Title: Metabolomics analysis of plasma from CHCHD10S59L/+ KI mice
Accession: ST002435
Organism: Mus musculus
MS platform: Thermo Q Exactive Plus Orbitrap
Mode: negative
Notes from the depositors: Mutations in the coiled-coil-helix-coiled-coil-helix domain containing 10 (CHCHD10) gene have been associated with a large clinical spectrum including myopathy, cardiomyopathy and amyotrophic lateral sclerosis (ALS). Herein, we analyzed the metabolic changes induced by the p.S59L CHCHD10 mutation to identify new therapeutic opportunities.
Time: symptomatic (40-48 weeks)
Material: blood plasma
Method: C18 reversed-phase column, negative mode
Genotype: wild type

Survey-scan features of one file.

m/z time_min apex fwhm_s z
100.925 13.79 4.0e5 14 -
483.381 13.79 2.6e5 3 1
100.932 13.79 2.3e5 11 -
498.291 13.79 1.8e5 7 -
369.205 13.80 7.8e5 3 1
401.143 13.80 4.5e5 2 1
382.182 13.80 3.4e5 2 1
341.270 13.80 1.8e5 3 -
437.193 13.80 1.7e5 3 -
97.930 13.80 2.1e5 12 -
377.143 13.81 8.7e5 4 -
407.176 13.81 1.9e5 4 -
345.205 13.82 7.4e5 3 1
406.146 13.82 2.5e5 4 1
325.218 13.82 1.9e5 3 -
413.193 13.82 2.2e5 4 -
419.302 13.82 1.1e6 3 1
285.244 13.82 7.1e5 4 -
638.278 13.82 5.7e5 8 -
666.400 13.82 3.5e5 4 1
378.145 13.82 1.8e5 5 -
703.326 13.83 6.7e5 9 -
507.329 13.83 3.0e5 7 -
335.260 13.83 2.6e5 3 -
652.293 13.83 6.4e5 9 1
509.396 13.83 2.4e5 3 1
624.306 13.83 2.3e5 9 -
655.423 13.83 2.3e5 2 1
278.221 13.84 5.0e5 3 -
558.315 13.84 2.2e5 8 -
556.318 13.84 7.4e5 9 -
506.325 13.85 9.8e5 7 -
639.280 13.85 2.6e5 8 1
832.281 13.85 2.4e5 7 -
696.305 13.85 5.3e5 9 -
771.313 13.85 2.6e5 9 -
564.348 13.86 4.6e5 2 -
312.255 13.86 4.1e5 3 1
346.178 13.86 1.7e5 2 -
97.930 13.86 1.8e5 2 -
671.269 13.87 2.2e5 2 1
620.358 13.87 1.7e5 9 -
231.932 13.87 5.9e5 34 -
838.298 13.87 3.1e5 9 -
697.309 13.87 1.9e5 10 -
159.946 13.88 1.9e5 6 -
704.329 13.88 2.4e5 8 -
217.952 13.89 1.8e5 4 -
171.102 13.89 2.5e5 3 -
421.297 13.90 2.5e5 3 1
770.310 13.90 7.8e5 9 -
173.925 13.90 4.1e5 5 -
565.384 13.90 7.4e5 2 -
650.405 13.90 5.6e5 6 1
403.190 13.90 4.1e5 10 -
764.293 13.90 3.3e5 9 -
487.368 13.91 3.5e5 2 -
326.271 13.92 3.6e5 3 1
413.307 13.92 2.6e5 2 1
370.297 13.94 1.7e5 4 -
389.193 13.94 6.4e5 3 1
457.181 13.94 3.8e5 4 1
440.151 13.94 2.3e5 3 1
529.282 13.94 9.2e5 3 1
383.176 13.94 5.2e5 4 1
451.163 13.94 3.6e5 4 1
477.308 13.94 2.0e5 3 -
297.244 13.95 4.7e5 3 1
519.151 13.95 2.8e5 4 1
525.168 13.95 2.7e5 4 1
401.148 13.95 2.7e5 3 -
587.139 13.95 2.4e5 4 -
115.932 13.96 3.3e5 3 -
115.907 13.96 2.2e5 2 -
449.328 13.97 5.1e5 4 1
682.431 13.97 4.7e5 3 1
712.442 13.97 3.8e5 3 1
616.363 13.97 1.7e5 4 1
382.146 13.99 3.8e5 7 1
101.923 13.99 2.1e5 2 -
114.989 13.99 1.9e5 18 -
115.954 14.00 2.7e5 2 -
115.932 14.00 6.6e5 2 -
339.148 14.00 2.6e5 2 -
309.205 14.00 2.4e5 3 -
149.026 14.00 1.7e5 2 -
61.987 14.01 9.4e5 3 -
375.276 14.01 8.9e5 2 1
100.932 14.01 8.4e5 3 -
110.975 14.01 7.6e5 3 -
102.956 14.01 6.0e5 28 -
133.923 14.01 6.0e5 3 -
101.023 14.01 2.6e5 37 -
121.028 14.01 2.5e5 4 -
142.928 14.01 2.1e5 7 -
238.932 14.01 1.8e5 10 -
299.223 14.01 1.8e5 2 -
225.124 14.01 7.4e5 3 1
301.218 14.01 6.1e5 2 1
351.149 14.01 4.3e5 3 -
